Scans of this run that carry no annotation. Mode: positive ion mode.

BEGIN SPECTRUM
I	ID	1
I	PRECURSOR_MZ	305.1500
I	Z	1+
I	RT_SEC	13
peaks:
62.9377 / 2%
66.9381 / 2%
106.9506 / 3%
107.1483 / 2%
120.9665 / 2%
122.9246 / 100%
124.9381 / 6%
142.9480 / 14%
151.9508 / 8%
153.9491 / 2%
169.9858 / 17%
184.9577 / 3%
191.0760 / 3%
226.9692 / 3%
236.9055 / 4%
237.0699 / 9%
279.9559 / 4%
279.9817 / 14%
286.9906 / 4%
END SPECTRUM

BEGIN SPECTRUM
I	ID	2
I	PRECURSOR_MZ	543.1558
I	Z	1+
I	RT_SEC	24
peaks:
136.0618 / 14%
137.0653 / 1%
159.0278 / 100%
206.2433 / 1%
275.0747 / 15%
291.0696 / 14%
END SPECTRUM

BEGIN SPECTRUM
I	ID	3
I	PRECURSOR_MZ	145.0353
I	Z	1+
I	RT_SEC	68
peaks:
72.0811 / 4%
78.9971 / 1%
84.9598 / 11%
97.0076 / 6%
104.0085 / 3%
121.9662 / 6%
122.0193 / 100%
123.0229 / 1%
END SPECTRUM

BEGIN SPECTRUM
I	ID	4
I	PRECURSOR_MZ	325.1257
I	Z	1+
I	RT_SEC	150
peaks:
70.0655 / 11%
91.9131 / 9%
101.9797 / 6%
265.8267 / 6%
272.8586 / 6%
282.1011 / 8%
307.1145 / 9%
325.1256 / 100%
END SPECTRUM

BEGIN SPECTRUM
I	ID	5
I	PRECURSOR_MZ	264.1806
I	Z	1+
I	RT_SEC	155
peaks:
71.9610 / 74%
88.9502 / 100%
94.9860 / 82%
96.8630 / 78%
201.1736 / 87%
227.0171 / 98%
END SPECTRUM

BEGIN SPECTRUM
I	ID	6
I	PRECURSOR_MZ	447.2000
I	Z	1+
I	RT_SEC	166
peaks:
70.0655 / 11%
80.0670 / 6%
84.0807 / 8%
86.0964 / 13%
97.0595 / 6%
388.9540 / 8%
429.1864 / 7%
447.1989 / 100%
END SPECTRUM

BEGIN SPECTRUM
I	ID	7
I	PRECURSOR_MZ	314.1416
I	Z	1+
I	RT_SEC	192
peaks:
176.0299 / 7%
201.0456 / 10%
296.1315 / 41%
314.1402 / 100%
END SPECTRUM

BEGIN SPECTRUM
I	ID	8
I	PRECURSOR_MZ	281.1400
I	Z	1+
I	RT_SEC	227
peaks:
54.0764 / 47%
81.0699 / 57%
84.9599 / 38%
85.8711 / 38%
109.0648 / 100%
182.0456 / 67%
255.0427 / 46%
END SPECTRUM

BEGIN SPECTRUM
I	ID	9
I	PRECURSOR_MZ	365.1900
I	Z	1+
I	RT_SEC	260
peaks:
66.0752 / 3%
66.9262 / 3%
71.0858 / 4%
93.0701 / 4%
99.0804 / 3%
100.9797 / 3%
107.0496 / 7%
199.8292 / 3%
365.1929 / 100%
END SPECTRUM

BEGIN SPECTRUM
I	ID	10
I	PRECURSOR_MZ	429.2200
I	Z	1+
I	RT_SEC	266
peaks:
59.9736 / 71%
123.9338 / 88%
197.1128 / 97%
285.1692 / 94%
292.9389 / 94%
357.3009 / 100%
END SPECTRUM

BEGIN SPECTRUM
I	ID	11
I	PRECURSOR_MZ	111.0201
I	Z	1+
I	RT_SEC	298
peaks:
55.0548 / 3%
56.9651 / 3%
67.0547 / 1%
69.0449 / 1%
69.9343 / 1%
70.0654 / 2%
70.9421 / 41%
72.9375 / 3%
77.9990 / 11%
78.9991 / 4%
79.0180 / 1%
83.0493 / 2%
87.0041 / 56%
88.0043 / 100%
88.9524 / 14%
89.0020 / 22%
90.9476 / 1%
96.0094 / 4%
97.0095 / 41%
98.0074 / 8%
105.0033 / 1%
106.0151 / 1%
106.9627 / 1%
END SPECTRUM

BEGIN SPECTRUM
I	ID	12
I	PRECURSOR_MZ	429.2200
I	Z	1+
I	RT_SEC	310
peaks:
93.9862 / 4%
229.0750 / 7%
243.0903 / 67%
257.1056 / 30%
261.1025 / 9%
265.1110 / 19%
275.1153 / 9%
283.1213 / 25%
365.1997 / 20%
368.2755 / 6%
429.2247 / 100%
END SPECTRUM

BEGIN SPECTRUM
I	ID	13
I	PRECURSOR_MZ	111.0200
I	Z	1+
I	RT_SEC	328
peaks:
55.0549 / 1%
56.9652 / 2%
69.0702 / 2%
70.9421 / 30%
72.9374 / 2%
77.9990 / 14%
78.9989 / 2%
87.0041 / 74%
88.0043 / 100%
88.9524 / 12%
89.0020 / 23%
90.9475 / 2%
96.0094 / 6%
97.0096 / 36%
98.0072 / 8%
END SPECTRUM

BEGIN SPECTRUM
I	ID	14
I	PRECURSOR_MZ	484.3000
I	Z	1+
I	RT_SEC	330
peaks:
83.0854 / 4%
184.0727 / 5%
238.2531 / 17%
256.2614 / 5%
312.2888 / 100%
313.2931 / 14%
330.2990 / 8%
374.2814 / 3%
END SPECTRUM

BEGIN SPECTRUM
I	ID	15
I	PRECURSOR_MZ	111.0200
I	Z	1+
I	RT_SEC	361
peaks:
55.0184 / 2%
55.0547 / 2%
70.9421 / 15%
72.9374 / 2%
77.9989 / 10%
78.9988 / 4%
79.0182 / 2%
87.0041 / 47%
88.0043 / 100%
88.9523 / 5%
89.0020 / 21%
93.0699 / 2%
96.0089 / 3%
97.0095 / 35%
98.0072 / 9%
106.0146 / 2%
END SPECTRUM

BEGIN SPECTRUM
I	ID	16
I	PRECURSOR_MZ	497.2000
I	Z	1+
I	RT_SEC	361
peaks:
63.0246 / 5%
68.0088 / 6%
104.1069 / 10%
154.9413 / 31%
172.9519 / 36%
184.0594 / 7%
184.0727 / 53%
210.9677 / 39%
212.8195 / 6%
228.9782 / 13%
250.7811 / 6%
261.3224 / 6%
343.1948 / 98%
479.1876 / 100%
497.1949 / 14%
END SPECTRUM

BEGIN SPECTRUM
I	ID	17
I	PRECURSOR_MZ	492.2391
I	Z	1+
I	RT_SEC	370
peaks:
57.0702 / 2%
81.0693 / 2%
122.0434 / 2%
136.9312 / 22%
149.0181 / 2%
154.9417 / 39%
172.9527 / 22%
179.9735 / 4%
192.9575 / 10%
197.9838 / 12%
210.9678 / 46%
215.9942 / 4%
228.9779 / 22%
392.0598 / 3%
393.1712 / 4%
417.9279 / 3%
431.1880 / 16%
449.1383 / 5%
449.1975 / 100%
449.2604 / 4%
450.2024 / 15%
467.2061 / 4%
492.2388 / 13%
END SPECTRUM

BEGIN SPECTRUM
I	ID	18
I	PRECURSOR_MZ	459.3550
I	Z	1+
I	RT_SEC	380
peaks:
64.0655 / 3%
120.9664 / 3%
145.9978 / 6%
176.9927 / 33%
184.0724 / 3%
195.0033 / 4%
250.1986 / 3%
337.2701 / 4%
399.2262 / 11%
417.2373 / 100%
459.3556 / 65%
END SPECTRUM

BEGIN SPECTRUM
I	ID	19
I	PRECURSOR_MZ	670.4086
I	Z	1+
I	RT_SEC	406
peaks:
56.0662 / 1%
67.0548 / 3%
84.8938 / 2%
86.0967 / 31%
95.0854 / 2%
124.9997 / 3%
146.9818 / 12%
184.0734 / 100%
344.3737 / 2%
472.5687 / 2%
487.3412 / 16%
552.8403 / 2%
END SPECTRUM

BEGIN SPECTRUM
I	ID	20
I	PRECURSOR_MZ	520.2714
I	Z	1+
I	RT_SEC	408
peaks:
104.1071 / 17%
136.9313 / 29%
154.9417 / 46%
172.9524 / 31%
184.0736 / 17%
192.9571 / 7%
197.9838 / 11%
210.9679 / 33%
212.8467 / 4%
228.9789 / 18%
459.2194 / 24%
477.2287 / 100%
478.2339 / 18%
520.2719 / 19%
END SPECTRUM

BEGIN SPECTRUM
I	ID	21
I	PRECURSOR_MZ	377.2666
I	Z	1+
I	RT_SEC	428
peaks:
149.8446 / 6%
217.0040 / 6%
377.2663 / 100%
END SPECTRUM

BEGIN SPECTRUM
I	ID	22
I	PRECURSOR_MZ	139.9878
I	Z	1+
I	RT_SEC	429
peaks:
56.9652 / 4%
57.9352 / 17%
67.9352 / 1%
72.9374 / 2%
74.0966 / 15%
98.9613 / 10%
113.9637 / 1%
114.0890 / 1%
116.9719 / 100%
139.9878 / 5%
END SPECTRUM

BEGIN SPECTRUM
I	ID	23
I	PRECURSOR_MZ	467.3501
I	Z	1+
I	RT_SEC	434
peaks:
67.0547 / 8%
71.0860 / 12%
77.0962 / 5%
81.0701 / 8%
86.0965 / 7%
95.0855 / 11%
97.9747 / 5%
109.1013 / 8%
204.0703 / 7%
337.8259 / 6%
467.3507 / 100%
END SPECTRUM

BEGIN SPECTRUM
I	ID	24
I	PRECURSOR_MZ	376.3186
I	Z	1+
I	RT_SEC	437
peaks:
62.0341 / 1%
68.9848 / 1%
118.0915 / 2%
203.8277 / 1%
376.3187 / 100%
END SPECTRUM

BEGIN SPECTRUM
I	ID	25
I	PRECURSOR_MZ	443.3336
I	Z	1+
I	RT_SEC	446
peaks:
85.8786 / 2%
86.0965 / 9%
132.1093 / 2%
152.8717 / 2%
184.0735 / 11%
281.8069 / 2%
323.1867 / 3%
443.3342 / 100%
END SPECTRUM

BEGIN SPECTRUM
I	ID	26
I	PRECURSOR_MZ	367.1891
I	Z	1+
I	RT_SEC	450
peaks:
116.9719 / 42%
116.9842 / 24%
131.0002 / 20%
140.0002 / 10%
142.9998 / 10%
145.0157 / 22%
157.0153 / 15%
158.9951 / 35%
167.0362 / 8%
170.9943 / 14%
173.0108 / 62%
174.9900 / 73%
177.0056 / 33%
181.0519 / 18%
185.0109 / 15%
187.0264 / 18%
189.0056 / 59%
191.0212 / 10%
199.0263 / 12%
203.0211 / 16%
285.1346 / 27%
303.1460 / 100%
303.1810 / 5%
304.1483 / 11%
321.1573 / 50%
326.1623 / 12%
339.1667 / 12%
344.1735 / 8%
END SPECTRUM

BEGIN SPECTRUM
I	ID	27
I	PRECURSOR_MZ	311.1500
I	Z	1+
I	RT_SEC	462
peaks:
69.0704 / 3%
83.0856 / 3%
116.9846 / 7%
131.0002 / 30%
140.9846 / 9%
143.0003 / 18%
145.0160 / 12%
153.0211 / 9%
157.0163 / 16%
161.0110 / 2%
167.0368 / 13%
169.0163 / 3%
170.9954 / 22%
171.0322 / 7%
174.9902 / 47%
181.0528 / 15%
185.0109 / 53%
185.0468 / 3%
189.0057 / 100%
191.0014 / 3%
195.0680 / 13%
199.0267 / 25%
203.0214 / 41%
209.0834 / 6%
213.0423 / 6%
217.0371 / 9%
307.1195 / 3%
309.1373 / 11%
END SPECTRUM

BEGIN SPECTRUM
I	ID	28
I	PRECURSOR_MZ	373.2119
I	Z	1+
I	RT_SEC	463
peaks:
54.2684 / 3%
55.2862 / 3%
59.2258 / 3%
70.4931 / 3%
83.4298 / 3%
126.3071 / 3%
162.3779 / 3%
373.2122 / 100%
END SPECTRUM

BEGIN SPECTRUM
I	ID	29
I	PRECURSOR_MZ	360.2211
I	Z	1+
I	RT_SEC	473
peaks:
56.9652 / 2%
91.0542 / 2%
135.1160 / 1%
245.2422 / 1%
268.2999 / 1%
319.1942 / 100%
320.1974 / 11%
337.2049 / 68%
338.2064 / 8%
360.2225 / 2%
END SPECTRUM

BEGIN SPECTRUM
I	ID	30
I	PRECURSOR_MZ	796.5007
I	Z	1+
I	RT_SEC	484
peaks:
66.9344 / 3%
69.0702 / 3%
71.0856 / 3%
86.0965 / 20%
111.0191 / 3%
146.9813 / 6%
184.0733 / 100%
254.8763 / 3%
302.8946 / 3%
479.9010 / 3%
483.7429 / 4%
613.4436 / 13%
658.1329 / 4%
742.1298 / 3%
END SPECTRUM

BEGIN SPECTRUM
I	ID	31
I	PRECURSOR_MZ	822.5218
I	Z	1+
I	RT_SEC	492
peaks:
53.8973 / 3%
61.8884 / 3%
69.9448 / 3%
86.0966 / 41%
86.9229 / 3%
104.1069 / 4%
146.9816 / 16%
184.0733 / 100%
185.0771 / 8%
190.8742 / 3%
466.8828 / 5%
END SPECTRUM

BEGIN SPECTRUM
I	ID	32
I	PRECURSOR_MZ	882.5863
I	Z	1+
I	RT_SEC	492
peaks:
86.0966 / 52%
89.9712 / 4%
116.9853 / 5%
119.8681 / 5%
184.0733 / 100%
235.1163 / 5%
305.9803 / 20%
308.3035 / 4%
422.0746 / 5%
615.3840 / 6%
831.1910 / 5%
END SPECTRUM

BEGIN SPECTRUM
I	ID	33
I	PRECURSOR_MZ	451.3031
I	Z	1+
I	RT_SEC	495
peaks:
71.9643 / 7%
90.9766 / 12%
95.0856 / 39%
139.0378 / 8%
184.0738 / 14%
382.3219 / 11%
451.3001 / 100%
END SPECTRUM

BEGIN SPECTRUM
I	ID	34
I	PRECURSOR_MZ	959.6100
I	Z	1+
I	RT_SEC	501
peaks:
50.0246 / 6%
62.8962 / 7%
69.9741 / 6%
92.8957 / 8%
139.9219 / 9%
140.9847 / 10%
143.0008 / 14%
157.0156 / 12%
170.9955 / 12%
174.9900 / 34%
181.0533 / 17%
184.0738 / 11%
185.0111 / 70%
189.0056 / 100%
195.0678 / 13%
199.0271 / 42%
203.0218 / 56%
213.0413 / 14%
217.0385 / 16%
308.9923 / 9%
337.1692 / 13%
339.1828 / 31%
640.5938 / 9%
896.3819 / 10%
END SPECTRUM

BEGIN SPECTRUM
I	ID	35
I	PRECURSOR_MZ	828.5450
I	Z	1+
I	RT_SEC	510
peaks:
86.0966 / 18%
91.0543 / 3%
124.0871 / 2%
124.9993 / 3%
146.9819 / 15%
184.0735 / 100%
185.0768 / 3%
514.2828 / 3%
END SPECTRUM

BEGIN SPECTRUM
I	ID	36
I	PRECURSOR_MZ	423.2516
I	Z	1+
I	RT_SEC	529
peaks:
116.9719 / 35%
116.9846 / 26%
130.9997 / 24%
143.0002 / 9%
145.0161 / 25%
157.0157 / 8%
158.9955 / 39%
167.0364 / 11%
170.9948 / 25%
173.0111 / 70%
174.9902 / 67%
177.0063 / 48%
181.0531 / 9%
185.0110 / 27%
187.0264 / 23%
189.0055 / 100%
191.0219 / 8%
195.0680 / 25%
199.0268 / 13%
203.0212 / 39%
213.0431 / 9%
217.0380 / 7%
229.0733 / 6%
237.1153 / 7%
341.1984 / 48%
359.2104 / 87%
377.2194 / 39%
389.4109 / 7%
END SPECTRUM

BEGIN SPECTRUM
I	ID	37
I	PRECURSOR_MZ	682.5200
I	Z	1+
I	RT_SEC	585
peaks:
71.0858 / 10%
187.9205 / 8%
293.2110 / 100%
310.3095 / 8%
355.2845 / 11%
409.2569 / 11%
472.6864 / 7%
END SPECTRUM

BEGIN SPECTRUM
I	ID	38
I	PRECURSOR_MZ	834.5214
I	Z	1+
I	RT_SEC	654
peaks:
87.9769 / 39%
173.9885 / 100%
175.0654 / 5%
189.1026 / 4%
215.9995 / 40%
380.2719 / 5%
566.7885 / 5%
END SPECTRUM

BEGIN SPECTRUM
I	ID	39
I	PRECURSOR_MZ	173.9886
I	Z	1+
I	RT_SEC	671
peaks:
72.9951 / 22%
87.9772 / 25%
118.9674 / 54%
132.0804 / 100%
END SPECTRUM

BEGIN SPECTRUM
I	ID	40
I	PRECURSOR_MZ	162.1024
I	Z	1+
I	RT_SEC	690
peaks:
77.0822 / 6%
162.1028 / 100%
END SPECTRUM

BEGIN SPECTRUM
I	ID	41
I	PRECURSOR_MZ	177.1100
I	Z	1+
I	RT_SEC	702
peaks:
89.0598 / 50%
135.0915 / 8%
136.0867 / 27%
164.9914 / 7%
177.1138 / 100%
END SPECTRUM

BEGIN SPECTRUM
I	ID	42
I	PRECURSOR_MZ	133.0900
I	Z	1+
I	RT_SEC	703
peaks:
59.9308 / 4%
59.9916 / 3%
64.9276 / 53%
89.0020 / 96%
89.0598 / 100%
90.0008 / 8%
98.0072 / 29%
117.9593 / 17%
118.9676 / 6%
123.9643 / 56%
END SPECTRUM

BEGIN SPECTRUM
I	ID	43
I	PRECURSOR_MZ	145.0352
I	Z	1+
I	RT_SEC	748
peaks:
55.9348 / 4%
60.9869 / 2%
62.9295 / 13%
72.9373 / 2%
78.9973 / 1%
84.9598 / 13%
90.9476 / 5%
97.0077 / 7%
102.9705 / 1%
103.9556 / 9%
104.0087 / 4%
118.9674 / 5%
121.9662 / 72%
122.0192 / 100%
123.0228 / 1%
126.9557 / 8%
END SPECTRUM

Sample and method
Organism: Mus musculus
Instrument: Q Exactive
Preparation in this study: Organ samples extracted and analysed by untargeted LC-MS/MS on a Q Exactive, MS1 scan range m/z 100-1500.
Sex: female
Material: thymus
Study: ABX 3D Mouse Plates 22-28
Accession: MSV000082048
